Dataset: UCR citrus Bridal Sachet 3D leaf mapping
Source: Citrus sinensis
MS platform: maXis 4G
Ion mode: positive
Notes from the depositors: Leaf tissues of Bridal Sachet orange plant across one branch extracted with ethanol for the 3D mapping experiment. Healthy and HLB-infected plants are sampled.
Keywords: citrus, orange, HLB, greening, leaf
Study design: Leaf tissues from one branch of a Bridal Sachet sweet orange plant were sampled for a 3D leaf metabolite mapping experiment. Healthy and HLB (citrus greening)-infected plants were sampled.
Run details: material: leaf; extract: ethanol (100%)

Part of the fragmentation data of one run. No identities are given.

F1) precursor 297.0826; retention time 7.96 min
strong (>30%): 297.086 283.031 266.995 225.042
medium (5-30%): 284.034 283.189 266.028 265.019 224.040 91.062

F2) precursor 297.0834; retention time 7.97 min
strong (>30%): 284.029 281.050 267.996 267.003 265.014 223.023 198.951 121.097 109.095 87.044

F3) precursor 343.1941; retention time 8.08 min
strong (>30%): 343.192
medium (5-30%): 341.039 324.255 277.105 252.084 250.921 218.073 213.107 165.122 161.065

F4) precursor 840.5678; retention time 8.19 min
strong (>30%): 840.574
medium (5-30%): 824.550 823.553 277.214 233.191 133.085 89.056
weak (<5%): 409.720 309.209 193.119

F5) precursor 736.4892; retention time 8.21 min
strong (>30%): 736.485
medium (5-30%): 277.223 259.205 233.190 221.136 206.062 177.116 149.097 147.079 133.082

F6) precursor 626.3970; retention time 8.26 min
strong (>30%): 626.397
weak (<5%): 553.326 391.187 375.203 315.031 302.030 271.167 199.088 161.098 121.062

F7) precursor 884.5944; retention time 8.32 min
strong (>30%): 884.593
medium (5-30%): 846.292 683.878 341.316 327.243 271.160 233.195 233.166 133.084 89.055

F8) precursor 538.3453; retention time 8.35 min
strong (>30%): 538.344
medium (5-30%): 517.338 425.227 199.099 199.082 188.061 127.034 89.054
weak (<5%): 277.175 217.069

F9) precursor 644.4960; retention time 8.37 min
strong (>30%): 644.499 627.462
medium (5-30%): 642.371 641.379 628.474 278.225 277.213 177.112 133.084 89.056

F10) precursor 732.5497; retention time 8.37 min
strong (>30%): 732.553 729.429
medium (5-30%): 729.339 715.564 715.509 277.217 233.190 221.134 177.109 89.056

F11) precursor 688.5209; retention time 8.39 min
strong (>30%): 688.527 177.112
medium (5-30%): 686.396 685.398 672.494 671.552 671.496 301.272 133.086 89.053

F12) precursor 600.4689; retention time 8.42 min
strong (>30%): 600.475 583.439 133.083
medium (5-30%): 597.338 584.454 491.285 415.256 301.265 277.216 89.056

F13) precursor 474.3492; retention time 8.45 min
strong (>30%): 474.349
medium (5-30%): 472.329 427.308 361.018 359.208 277.214 165.092 133.084 121.064 89.054

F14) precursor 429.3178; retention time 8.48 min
strong (>30%): 429.323
medium (5-30%): 405.944 315.180 299.151 271.153 233.186 217.165 165.091 133.083 89.056

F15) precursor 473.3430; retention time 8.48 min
strong (>30%): 473.346
medium (5-30%): 471.333 359.206 277.220 233.187 221.137 165.087 133.082 121.065 89.057

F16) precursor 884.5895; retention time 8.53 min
strong (>30%): 884.593
medium (5-30%): 881.481 691.160 366.117 277.208 233.189 216.097 177.111 133.084
weak (<5%): 868.554

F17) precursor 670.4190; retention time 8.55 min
strong (>30%): 670.424
weak (<5%): 668.457 668.375 667.475 536.255 366.229 331.171 232.097 177.118 171.060

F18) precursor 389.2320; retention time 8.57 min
strong (>30%): 389.230 387.225
medium (5-30%): 317.165 297.088 244.962 211.025 177.118 177.008 163.032 149.039

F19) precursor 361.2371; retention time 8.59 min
strong (>30%): 361.238
medium (5-30%): 359.227 341.212 303.106 279.965 259.905 246.125 240.114 166.071
weak (<5%): 233.074

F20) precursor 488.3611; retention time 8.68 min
strong (>30%): 488.363 471.336
medium (5-30%): 472.333 360.213 359.205 277.219 233.187 177.109 133.084 121.064

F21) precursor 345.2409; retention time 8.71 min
strong (>30%): 345.243
medium (5-30%): 343.197 321.192
weak (<5%): 342.288 328.199 300.132 282.125 251.098 163.028 136.933

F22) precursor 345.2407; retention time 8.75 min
strong (>30%): 345.239
medium (5-30%): 343.695 343.195 342.689 327.226 305.047 216.986 211.210 192.958 134.086

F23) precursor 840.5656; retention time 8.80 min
strong (>30%): 840.567
medium (5-30%): 823.550 233.190 89.055
weak (<5%): 824.562 697.440 581.975 551.308 453.345 133.086

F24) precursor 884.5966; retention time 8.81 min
strong (>30%): 884.595
medium (5-30%): 867.545 734.408 631.540 278.222 277.216 233.195 165.087 115.038 89.055

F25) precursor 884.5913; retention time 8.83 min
strong (>30%): 884.590
medium (5-30%): 868.556 867.566 830.511 293.051 277.204 233.188 161.007 150.101 133.084

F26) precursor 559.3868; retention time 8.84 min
strong (>30%): 559.388 447.271 277.219 165.090
medium (5-30%): 327.207 191.106 147.076 133.081 89.057 87.042

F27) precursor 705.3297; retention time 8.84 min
strong (>30%): 691.467 609.269 608.262 277.213 133.084 89.056
medium (5-30%): 535.237 475.214 447.220 233.191

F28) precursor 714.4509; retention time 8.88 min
strong (>30%): 714.450
medium (5-30%): 710.489 375.201
weak (<5%): 712.379 711.471 435.226 234.190 229.135 155.062 89.064

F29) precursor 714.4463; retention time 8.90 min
strong (>30%): 714.451
medium (5-30%): 135.091
weak (<5%): 712.366 641.337 604.927 377.207 375.204 347.163 274.140 271.171

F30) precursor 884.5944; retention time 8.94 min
strong (>30%): 884.589 233.190
medium (5-30%): 867.582 531.264 259.205 257.133 247.086 191.105 131.068 87.042
